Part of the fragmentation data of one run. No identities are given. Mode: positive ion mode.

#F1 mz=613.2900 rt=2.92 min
{"ms2": [[479.232,0.41],[480.185,0.04],[539.252,0.04],[552.501,0.10],[553.230,1.00],[580.265,0.19],[581.271,0.47]]}

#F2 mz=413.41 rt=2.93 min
{"ms2": [[170.918,0.08],[188.985,0.11],[301.154,1.00],[302.246,0.13]]}

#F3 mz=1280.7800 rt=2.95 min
{"ms2": [[551.266,0.27],[552.386,0.04],[553.431,0.08],[610.716,0.04],[611.340,0.48],[612.349,0.09],[613.407,0.12],[880.423,0.07],[888.604,0.11],[889.336,1.00],[890.337,0.18],[891.380,0.07],[893.368,0.05],[913.325,0.11],[937.560,0.05],[938.648,0.04],[939.603,0.16],[940.684,0.18],[941.588,0.10],[952.934,0.06],[967.482,0.05],[1141.307,0.07],[1223.027,0.11],[1223.913,0.07],[1224.627,0.07],[1235.198,0.04],[1248.511,0.04],[1261.722,0.05],[1278.891,0.06]]}

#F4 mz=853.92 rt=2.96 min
{"ms2": [[283.295,0.28],[350.103,0.10],[355.192,0.10],[395.283,0.11],[461.211,0.13],[537.770,0.11],[541.462,0.39],[551.615,0.55],[552.617,0.17],[553.533,0.14],[556.526,0.46],[570.653,0.14],[571.571,0.18],[573.483,0.59],[574.315,1.00],[575.298,0.62],[579.464,0.33],[597.509,0.12],[598.571,0.10],[621.716,0.12],[679.402,0.10],[733.620,0.12],[736.736,0.10],[768.309,0.10],[769.543,0.10],[779.180,0.10],[807.703,0.30],[816.731,0.19],[817.486,0.12],[820.511,0.37],[821.641,0.21],[822.632,0.65],[823.813,0.31],[834.477,0.26],[835.481,0.38],[836.766,0.13]]}

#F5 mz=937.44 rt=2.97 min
{"ms2": [[571.263,0.05],[572.311,0.40],[573.341,0.10],[599.229,0.11],[627.278,0.65],[628.283,0.12],[631.185,0.12],[657.512,0.10],[658.392,0.52],[659.280,1.00],[660.242,0.15],[850.403,0.27],[851.482,0.07],[905.318,0.31]]}

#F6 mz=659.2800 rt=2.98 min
{"ms2": [[539.348,0.10],[571.247,0.45],[572.288,1.00],[573.353,0.11],[599.280,0.21],[626.137,0.04],[627.290,0.42],[631.263,0.34]]}

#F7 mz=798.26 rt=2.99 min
{"ms2": [[284.227,0.09],[297.269,0.08],[371.123,0.06],[374.274,0.06],[415.370,0.36],[416.414,0.05],[449.447,0.06],[462.113,0.06],[486.550,0.04],[496.437,0.05],[509.568,0.06],[513.432,0.09],[515.475,0.09],[518.212,0.07],[523.403,0.52],[524.633,0.07],[525.758,0.09],[537.517,0.14],[543.503,0.13],[551.682,0.19],[569.275,0.05],[578.637,0.06],[593.574,0.06],[621.845,0.06],[622.481,0.05],[649.685,0.05],[655.511,0.04],[685.755,0.08],[726.101,0.10],[766.904,0.04],[767.555,0.07],[778.705,0.13],[779.623,0.16],[780.966,0.09],[782.105,0.05],[796.658,1.00]]}

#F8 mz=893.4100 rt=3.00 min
{"ms2": [[553.311,0.16],[554.236,0.10],[555.301,0.05],[581.202,0.13],[582.265,0.07],[612.256,0.30],[613.244,1.00],[614.239,0.52],[615.210,0.18]]}

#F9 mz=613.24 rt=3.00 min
{"ms2": [[479.230,0.29],[480.215,0.16],[481.275,0.08],[553.319,1.00],[554.296,0.47],[580.393,0.16],[581.300,0.57],[582.354,0.22]]}

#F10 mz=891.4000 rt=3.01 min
{"ms2": [[553.312,0.32],[554.315,0.04],[581.199,0.23],[612.292,0.51],[613.273,1.00],[614.284,0.08]]}

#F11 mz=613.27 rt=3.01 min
{"ms2": [[479.251,0.37],[480.260,0.05],[539.256,0.05],[552.409,0.06],[553.290,1.00],[554.282,0.05],[580.280,0.20],[581.275,0.59],[582.254,0.04]]}

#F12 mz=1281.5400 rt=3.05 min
{"ms2": [[551.175,0.18],[552.224,0.12],[553.298,0.11],[611.193,0.48],[612.264,0.61],[613.283,0.14],[889.331,0.39],[890.373,1.00],[891.358,0.42],[892.506,0.11],[913.526,0.07],[937.421,0.06],[967.982,0.04],[1223.583,0.08],[1224.726,0.07],[1248.448,0.06],[1261.282,0.04],[1264.032,0.05],[1279.494,0.09]]}

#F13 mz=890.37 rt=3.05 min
{"ms2": [[611.241,0.53],[612.241,1.00],[613.294,0.17]]}

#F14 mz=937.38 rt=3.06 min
{"ms2": [[571.500,0.08],[572.335,0.45],[573.400,0.07],[599.242,0.12],[627.263,0.82],[628.330,0.14],[631.323,0.12],[657.462,0.14],[658.442,0.59],[659.245,1.00],[660.135,0.16],[819.486,0.05],[850.393,0.25],[851.468,0.07],[904.805,0.06],[905.412,0.39],[906.663,0.05]]}

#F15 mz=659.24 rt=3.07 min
{"ms2": [[539.318,0.07],[571.245,0.44],[572.278,1.00],[573.247,0.12],[586.309,0.04],[599.296,0.20],[626.111,0.06],[627.244,0.45],[631.335,0.34]]}

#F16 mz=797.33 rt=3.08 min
{"ms2": [[283.295,0.19],[284.190,0.11],[415.262,0.12],[475.401,0.06],[512.252,0.05],[523.784,0.05],[524.637,0.05],[538.742,0.05],[541.584,0.06],[550.918,0.05],[552.567,0.04],[599.501,0.04],[707.360,0.04],[764.744,0.04],[777.747,0.10],[778.973,0.10],[780.368,0.08],[795.661,1.00]]}

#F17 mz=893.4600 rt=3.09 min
{"ms2": [[553.298,0.17],[554.305,0.12],[555.304,0.06],[581.207,0.22],[582.295,0.13],[583.301,0.05],[612.561,0.39],[613.323,1.00],[614.278,0.52],[615.268,0.23]]}

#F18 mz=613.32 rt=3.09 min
{"ms2": [[479.265,0.28],[480.204,0.12],[481.299,0.06],[553.331,1.00],[554.303,0.47],[580.487,0.17],[581.280,0.95],[582.284,0.38]]}

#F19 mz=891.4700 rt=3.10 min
{"ms2": [[553.308,0.34],[554.361,0.08],[581.242,0.31],[582.298,0.09],[612.369,0.42],[613.295,1.00],[614.247,0.19],[831.440,0.05]]}

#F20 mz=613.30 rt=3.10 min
{"ms2": [[479.257,0.31],[480.224,0.06],[539.162,0.04],[552.237,0.04],[553.271,1.00],[554.343,0.11],[580.445,0.23],[581.283,0.90],[582.257,0.11]]}

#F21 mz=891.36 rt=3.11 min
{"ms2": [[553.309,0.16],[581.237,0.15],[582.284,0.05],[612.263,0.31],[613.278,1.00],[614.337,0.22]]}

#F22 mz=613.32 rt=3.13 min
{"ms2": [[479.209,0.39],[480.274,0.13],[511.332,0.05],[512.413,0.06],[539.207,0.08],[540.306,0.22],[553.185,1.00],[580.182,0.22],[581.258,0.62]]}

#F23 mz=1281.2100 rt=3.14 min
{"ms2": [[479.176,0.06],[551.283,0.08],[552.238,0.05],[553.335,0.06],[611.112,0.36],[612.296,0.69],[613.266,0.05],[889.363,0.38],[890.417,1.00],[891.477,0.13],[892.399,0.05],[893.424,0.07]]}

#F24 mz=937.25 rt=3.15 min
{"ms2": [[571.442,0.08],[572.321,0.41],[599.303,0.10],[627.240,0.97],[628.288,0.06],[631.385,0.14],[657.574,0.23],[658.451,0.66],[659.232,1.00],[660.340,0.05],[819.675,0.05],[850.605,0.23],[905.322,0.77]]}

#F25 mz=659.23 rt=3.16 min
{"ms2": [[491.195,0.05],[539.241,0.08],[571.251,0.59],[572.298,1.00],[586.283,0.06],[599.241,0.19],[626.079,0.10],[627.254,0.51],[630.212,0.04],[631.349,0.36]]}

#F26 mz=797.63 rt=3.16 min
{"ms2": [[227.265,0.23],[257.143,0.07],[283.183,0.10],[284.277,0.09],[327.323,0.08],[329.084,0.15],[371.445,0.20],[415.291,1.00],[421.413,0.14],[432.464,0.11],[437.324,0.07],[449.528,0.08],[486.553,0.19],[495.606,0.09],[501.232,0.16],[509.664,0.15],[518.321,0.18],[519.298,0.25],[525.338,0.08],[537.591,0.07],[543.026,0.15],[560.460,0.10],[569.665,0.13],[591.662,0.09],[604.825,0.10],[605.897,0.10],[704.755,0.10],[720.505,0.15],[729.738,0.08],[736.004,0.14],[736.712,0.10],[737.625,0.15],[742.496,0.13],[752.565,0.09],[764.584,0.29],[778.998,0.35]]}

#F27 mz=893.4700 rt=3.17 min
{"ms2": [[553.293,0.21],[554.265,0.10],[555.245,0.07],[581.291,0.24],[582.313,0.14],[583.321,0.07],[612.508,0.21],[613.318,1.00],[614.243,0.47],[615.234,0.21]]}

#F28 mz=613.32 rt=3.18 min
{"ms2": [[479.285,0.13],[480.260,0.08],[553.265,0.84],[554.242,0.37],[580.408,0.09],[581.264,1.00],[582.271,0.44]]}

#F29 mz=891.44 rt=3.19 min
{"ms2": [[553.331,0.31],[554.293,0.09],[581.271,0.33],[582.291,0.08],[612.226,0.22],[613.264,1.00],[614.274,0.14],[831.484,0.05]]}

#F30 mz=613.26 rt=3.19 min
{"ms2": [[479.250,0.18],[553.259,0.88],[554.374,0.09],[580.529,0.16],[581.302,1.00],[582.375,0.10]]}

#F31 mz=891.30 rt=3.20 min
{"ms2": [[553.319,0.20],[581.248,0.17],[612.471,0.27],[613.290,1.00],[614.257,0.17]]}

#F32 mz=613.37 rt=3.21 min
{"ms2": [[479.277,0.31],[480.295,0.11],[539.286,0.09],[540.324,0.32],[552.188,0.06],[553.288,1.00],[580.458,0.33],[581.342,0.72],[585.401,0.04]]}

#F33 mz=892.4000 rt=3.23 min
{"ms2": [[553.278,0.15],[554.365,0.11],[581.277,0.19],[582.319,0.16],[612.427,0.17],[613.327,1.00],[614.321,0.67],[615.378,0.19]]}

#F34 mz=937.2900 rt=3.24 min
{"ms2": [[571.301,0.06],[572.376,0.36],[599.274,0.09],[627.312,0.84],[628.264,0.05],[631.319,0.10],[641.405,0.04],[657.331,0.17],[658.238,0.43],[659.221,1.00],[819.567,0.09],[850.615,0.20],[903.525,0.04],[904.765,0.06],[905.366,0.65]]}

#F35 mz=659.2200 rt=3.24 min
{"ms2": [[491.307,0.04],[539.314,0.09],[541.366,0.05],[571.298,0.57],[572.376,1.00],[586.234,0.05],[599.312,0.26],[626.216,0.11],[627.272,0.56],[631.329,0.39]]}

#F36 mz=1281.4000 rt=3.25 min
{"ms2": [[551.272,0.15],[552.079,0.05],[553.354,0.12],[611.299,0.41],[612.307,0.54],[613.305,0.38],[614.490,0.10],[889.334,0.52],[890.411,1.00],[891.470,0.31],[892.300,0.12],[893.307,0.11],[894.482,0.06],[913.299,0.06],[914.533,0.06],[915.428,0.04],[1153.737,0.04],[1248.763,0.04]]}

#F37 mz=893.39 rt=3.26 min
{"ms2": [[553.319,0.20],[554.298,0.12],[555.376,0.07],[581.231,0.26],[582.298,0.15],[583.376,0.07],[612.484,0.17],[613.310,1.00],[614.309,0.53],[615.249,0.22]]}

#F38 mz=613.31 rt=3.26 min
{"ms2": [[479.219,0.11],[480.224,0.07],[553.235,0.75],[554.279,0.35],[580.504,0.10],[581.306,1.00],[582.298,0.38]]}

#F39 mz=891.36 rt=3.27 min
{"ms2": [[553.257,0.33],[554.337,0.04],[581.239,0.38],[612.495,0.26],[613.268,1.00],[614.201,0.08],[831.429,0.05]]}

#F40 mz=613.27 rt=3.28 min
{"ms2": [[479.280,0.17],[553.269,0.85],[580.532,0.18],[581.290,1.00]]}

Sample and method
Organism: Prochlorococcus marinus
MS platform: LTQ XL
Preparation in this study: Total lipid extract of culture; LTQ XL mass spectrometry, positive ion mode.
This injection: material: culture cells; strain: MIT 9215; method: LTQ XL, positive mode; extract: total lipid extract
Project: Prochlorococcus marinus str. MIT 9215 TLE positive mode
Keywords: Cyanobacteria, intact polar lipids, Prochlorococcus
